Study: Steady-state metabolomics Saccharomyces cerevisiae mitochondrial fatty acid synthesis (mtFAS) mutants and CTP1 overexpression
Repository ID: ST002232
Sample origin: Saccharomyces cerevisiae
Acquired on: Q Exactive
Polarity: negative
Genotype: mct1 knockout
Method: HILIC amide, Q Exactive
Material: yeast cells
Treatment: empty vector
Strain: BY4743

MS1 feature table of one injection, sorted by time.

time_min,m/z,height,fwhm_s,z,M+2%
14.38,78.959,5.9e6,2,-,-
14.43,134.047,2.0e6,9,-,-
14.49,96.960,6.6e6,6,-,-
14.52,78.959,5.1e6,1,-,-
14.55,78.959,5.4e6,4,-,-
14.56,87.009,1.3e6,2,-,-
14.57,134.047,1.8e6,1,-,-
14.58,96.970,6.0e6,4,-,-
14.59,134.895,1.7e6,23,-,-
14.61,134.047,1.9e6,18,-,-
14.63,96.971,5.6e6,1,-,-
14.64,96.970,5.9e6,1,-,-
14.64,96.960,6.3e6,24,-,-
14.68,116.929,3.2e6,102,-,-
14.72,78.959,5.4e6,10,-,-
14.73,194.906,2.1e6,71,-,-
14.77,96.970,5.7e6,6,-,-
14.81,96.970,5.4e6,1,-,-
14.83,78.959,4.9e6,2,-,-
14.83,134.895,1.7e6,28,-,-
14.87,78.959,4.9e6,3,-,-
14.89,134.047,1.7e6,6,-,-
14.90,130.088,1.6e6,7,-,-
14.91,78.959,5.1e6,4,-,-
14.93,96.970,5.5e6,7,-,-
14.99,134.047,1.7e6,2,-,-
15.00,96.960,5.0e6,2,-,-
15.01,87.009,1.6e6,1,-,-
15.02,96.960,4.7e6,2,-,-
15.03,96.970,5.7e6,4,-,-
15.04,130.088,1.6e6,4,-,-
15.06,96.960,4.6e6,2,-,-
15.07,87.009,1.5e6,1,-,-
15.08,133.014,2.1e6,15,-,-
15.10,96.970,5.6e6,2,-,-
15.10,405.128,1.8e6,17,1,5
15.10,78.959,5.0e6,5,-,-
15.14,96.970,6.1e6,2,-,-
15.14,130.088,1.7e6,10,-,-
15.14,85.030,1.3e6,17,-,-
15.15,78.959,5.0e6,6,-,-
15.15,134.047,1.8e6,3,-,-
15.17,96.960,4.4e6,1,-,-
15.18,134.047,1.9e6,4,-,-
15.19,96.970,5.8e6,3,-,-
15.19,96.960,4.8e6,3,-,-
15.21,116.929,1.8e6,3,-,-
15.22,78.959,5.0e6,3,-,-
15.25,96.970,5.9e6,3,-,-
15.25,87.009,1.7e6,2,-,-
15.28,133.014,2.1e6,10,-,-
15.28,78.959,5.3e6,21,-,-
15.28,96.960,3.7e6,2,-,-
15.31,96.960,3.2e6,10,-,-
15.34,114.056,1.4e6,3,-,-
15.34,289.140,2.0e6,15,-,-
15.35,229.119,1.4e6,17,-,-
15.36,96.970,7.7e6,17,-,-
15.36,101.025,4.3e6,17,1,-
15.36,247.130,2.5e6,12,-,-
15.36,271.130,1.4e6,11,1,-
15.37,218.123,3.0e6,15,-,-
15.37,145.092,2.8e6,1,-,-
15.38,271.081,3.5e6,14,-,-
15.38,309.156,2.8e6,14,-,-
15.38,174.102,4.2e6,11,-,-
15.39,145.092,6.1e6,2,-,-
15.39,619.305,3.4e6,13,-,-
15.40,145.092,6.3e6,5,-,-
15.40,469.204,3.6e6,22,-,-
15.40,385.172,2.9e6,11,-,-
15.40,106.041,1.9e6,2,-,-
15.40,132.080,1.4e6,9,-,-
15.41,369.198,4.1e6,13,-,-
15.41,695.439,3.8e6,7,-,-
15.41,445.193,3.3e6,12,-,-
15.42,348.220,1.8e6,7,-,-
15.42,147.104,2.9e6,3,-,-
15.42,147.106,1.6e6,2,-,-
15.42,175.109,1.4e6,8,-,-
15.43,114.056,1.8e6,9,-,-
15.45,341.192,1.4e6,10,-,-
15.45,146.096,7.6e6,11,-,-
15.45,173.094,4.3e6,13,1,-
15.47,111.009,2.9e6,5,-,-
15.47,147.103,3.3e6,7,-,-
15.48,485.246,2.0e6,6,-,-
15.49,111.009,2.7e6,1,-,-
15.50,145.108,2.9e6,7,-,-
15.53,154.062,7.1e6,20,1,-
15.53,111.009,4.4e6,3,-,-
15.55,173.110,2.4e6,17,-,-
15.55,96.970,6.3e6,3,-,-
15.55,145.093,5.6e6,5,-,-
15.56,130.088,3.5e6,30,-,-
15.57,132.030,3.6e6,14,1,-
15.57,226.083,2.6e6,22,-,-
15.57,146.046,1.7e6,14,-,-
15.57,131.087,3.7e6,4,-,-
15.57,316.115,3.7e6,22,-,-
15.60,111.009,6.1e6,4,-,-
15.61,294.083,1.5e6,14,-,-
15.61,145.105,3.0e6,3,-,-
15.61,145.108,1.7e6,16,-,-
15.63,111.009,6.6e6,1,-,-
15.66,78.959,6.0e6,4,-,-
15.66,116.929,3.2e6,1,-,-
15.66,145.094,2.8e6,4,-,-
15.67,75.009,3.6e6,1,-,-
15.67,117.020,1.9e6,1,-,-
15.68,116.929,2.9e6,2,-,-
15.68,133.015,3.3e6,3,-,-
15.69,145.094,1.6e6,2,-,-
15.71,134.048,4.4e6,41,-,-
15.72,96.970,5.8e6,3,-,-
15.72,75.009,3.2e6,3,-,-
15.72,98.025,2.2e6,1,-,-
15.73,194.906,7.6e6,2,-,-
15.73,116.929,4.5e6,2,-,-
15.73,192.023,2.4e6,2,1,-
15.73,173.009,2.0e6,1,-,-
15.73,191.026,1.5e6,1,-,-
15.73,195.051,1.4e6,2,-,-
15.76,133.015,4.7e6,1,1,-
15.76,115.004,1.6e6,2,-,-
15.78,128.036,5.0e6,46,-,-
15.82,75.009,3.7e6,2,-,-
15.83,96.970,5.3e6,13,-,-
15.86,98.025,2.6e6,2,-,-
15.89,87.009,1.8e6,6,-,-
15.89,134.895,1.8e6,2,-,-
15.89,194.906,6.7e6,5,-,-
15.89,116.929,4.1e6,2,-,-
15.89,173.009,1.9e6,2,-,-
15.89,129.020,1.5e6,6,-,-
15.91,75.009,3.4e6,1,-,-
15.93,78.959,3.8e6,1,-,-
15.93,194.906,5.6e6,1,-,-
15.93,78.959,4.6e6,3,-,-
15.93,134.895,1.8e6,1,-,-
15.93,173.009,1.8e6,2,-,-
15.94,75.009,3.7e6,2,-,-
15.96,133.015,3.5e6,2,-,-
15.96,191.026,1.3e6,4,-,-
15.99,75.009,3.3e6,1,-,-
16.00,78.959,4.3e6,6,-,-
16.07,75.009,3.5e6,1,-,-
16.12,96.960,2.1e6,6,-,-
16.14,124.041,1.6e6,110,-,-
16.14,101.025,1.6e6,16,-,-
16.16,75.009,3.2e6,4,1,-
16.21,96.960,1.9e6,3,-,-
16.21,98.025,1.9e6,5,-,-
16.23,111.009,1.0e7,5,-,-
16.23,116.929,4.0e6,12,-,-
16.23,134.895,2.7e6,2,-,-
16.28,98.025,2.1e6,3,-,-
16.31,75.009,3.5e6,2,-,-
16.41,98.025,2.1e6,5,-,-
16.43,75.009,3.3e6,7,-,-
16.44,111.009,6.6e6,1,1,-
16.44,194.906,4.4e6,1,-,-
16.44,78.959,3.6e6,3,-,-
16.44,134.895,2.4e6,1,-,-
16.44,85.004,1.6e6,7,-,-
16.50,98.025,2.2e6,3,-,-
16.51,194.906,7.3e6,5,-,-
16.51,134.895,3.5e6,4,-,-
16.51,122.025,1.3e6,24,-,-
16.54,133.015,1.4e6,6,-,-
16.54,98.025,2.2e6,10,1,-
16.55,75.009,3.5e6,3,-,-
16.60,134.895,2.7e6,3,-,-
16.61,111.009,7.7e6,3,1,-
16.61,194.906,6.5e6,3,-,-
16.61,116.929,4.6e6,6,-,-
16.63,96.970,3.7e6,4,-,-
16.68,85.004,1.4e6,2,1,-
16.72,75.009,2.5e6,1,-,-
16.72,98.025,2.0e6,2,-,-
16.73,111.009,6.3e6,1,-,-
16.73,194.906,5.7e6,1,-,-
16.73,134.895,2.3e6,1,-,-
16.73,217.003,2.3e6,4,-,-
16.75,96.970,3.7e6,1,-,-
16.78,75.009,2.8e6,2,-,-
16.82,98.025,2.3e6,7,-,-
16.82,85.004,1.5e6,5,-,-
16.84,194.906,6.5e6,3,-,-
16.84,134.895,2.5e6,3,-,-
16.91,75.009,3.2e6,5,-,-
16.97,194.906,5.4e6,1,-,-
16.97,96.970,3.7e6,3,-,-
16.97,78.959,3.0e6,1,-,-
17.00,96.970,3.6e6,2,-,-
17.01,98.025,2.1e6,3,-,-
17.05,133.015,1.3e6,7,1,-
17.05,98.025,2.3e6,1,-,-
17.08,111.009,7.0e6,3,1,1
17.08,194.906,6.2e6,3,-,-
17.08,116.929,4.1e6,3,-,-
17.08,96.970,3.7e6,7,-,-
17.08,134.895,2.5e6,3,-,-
17.11,75.009,2.9e6,2,-,-
17.18,75.009,3.4e6,2,-,-
17.19,98.025,2.1e6,3,-,-
17.23,96.970,3.6e6,4,-,-
17.29,98.025,1.7e6,3,-,-
17.32,111.009,7.7e6,1,1,1
17.32,194.906,6.8e6,1,-,-
17.32,116.929,4.5e6,1,-,-
17.32,134.895,2.8e6,1,-,-
17.34,96.970,3.9e6,4,-,-
17.34,111.009,7.1e6,3,1,-
17.34,116.929,4.0e6,3,-,-
17.34,78.959,3.6e6,4,-,-
17.34,96.960,2.2e6,37,-,-
17.35,194.906,6.6e6,2,-,-
17.35,134.895,2.5e6,2,-,-
17.35,75.009,3.6e6,2,-,-
17.39,75.009,2.2e6,2,-,-
17.40,134.895,2.1e6,3,-,-
17.41,75.009,3.3e6,1,-,-
17.41,338.989,2.0e6,8,-,-
17.44,75.009,3.1e6,2,-,-
17.47,111.009,7.3e6,2,1,-
17.47,194.906,6.9e6,2,-,-
17.47,116.929,3.9e6,3,-,-
17.47,96.970,3.7e6,2,-,-
17.47,78.959,3.2e6,12,-,-
17.47,134.895,2.5e6,1,-,-
17.48,75.009,3.3e6,2,-,-
17.51,217.003,2.4e6,8,1,-
17.58,75.009,2.5e6,1,-,-
17.60,96.970,3.4e6,8,-,-
17.61,75.009,3.0e6,4,-,-
17.62,194.906,6.5e6,5,-,-
17.62,134.895,2.2e6,5,-,-
17.70,194.906,7.3e6,1,-,-
17.70,111.009,6.9e6,5,-,-
17.70,134.895,2.3e6,1,-,-
17.70,272.883,1.4e6,1,-,-
17.73,116.929,4.0e6,4,-,-
17.73,96.960,2.1e6,76,-,-
17.73,201.026,1.8e6,4,1,14
17.74,217.003,2.4e6,4,1,-
17.76,75.009,3.5e6,1,1,-
17.76,98.025,1.7e6,2,-,-
17.80,96.970,3.4e6,3,-,-
17.80,111.009,6.7e6,3,1,-
17.81,75.009,2.8e6,1,-,-
17.81,98.025,1.6e6,8,-,-
17.83,78.959,2.9e6,21,-,-
17.86,96.970,3.1e6,2,-,-
17.89,96.970,3.0e6,4,-,-
17.91,75.009,3.3e6,2,-,-
17.95,96.970,3.1e6,12,-,-
17.96,75.009,2.8e6,1,-,-
18.05,194.906,8.8e6,2,-,-
18.05,134.895,2.4e6,2,-,-
18.05,272.883,1.8e6,2,-,-
18.05,195.906,1.3e6,2,1,-
18.08,75.009,2.9e6,3,-,-
18.11,134.895,2.3e6,3,-,-
18.11,191.020,9.6e6,3,1,2
18.11,194.906,9.3e6,3,-,-
18.11,272.883,2.0e6,3,-,-
18.11,195.906,1.4e6,3,1,-
18.14,75.009,2.8e6,1,-,-
18.15,75.009,3.2e6,4,-,-
18.17,98.025,1.4e6,27,-,-
18.23,191.020,7.7e6,4,1,1
18.23,111.009,3.4e6,9,-,-
18.23,134.895,2.7e6,4,-,-
18.36,96.970,2.3e6,2,-,-
18.43,96.970,2.4e6,3,-,-
18.46,111.009,1.7e6,9,-,-
18.47,75.009,2.8e6,3,1,1
18.49,96.970,2.3e6,5,-,-
18.67,96.970,2.0e6,11,-,-
18.79,75.009,1.9e6,6,-,-
18.82,78.959,1.7e6,2,-,-
18.87,96.970,1.9e6,11,-,-
18.87,78.959,1.6e6,2,-,-
18.90,78.959,1.5e6,2,-,-
19.04,75.009,1.8e6,1,-,-
19.08,96.970,1.6e6,4,-,-
19.09,78.959,1.4e6,5,-,-
19.23,78.959,1.5e6,7,-,-
19.25,75.009,1.7e6,4,-,-
19.54,75.009,1.5e6,2,-,-
19.56,75.009,1.7e6,3,-,-
19.61,75.009,1.4e6,4,-,-
19.72,75.009,1.4e6,5,-,-
19.86,75.009,1.5e6,6,-,-
19.93,75.009,1.3e6,4,-,-
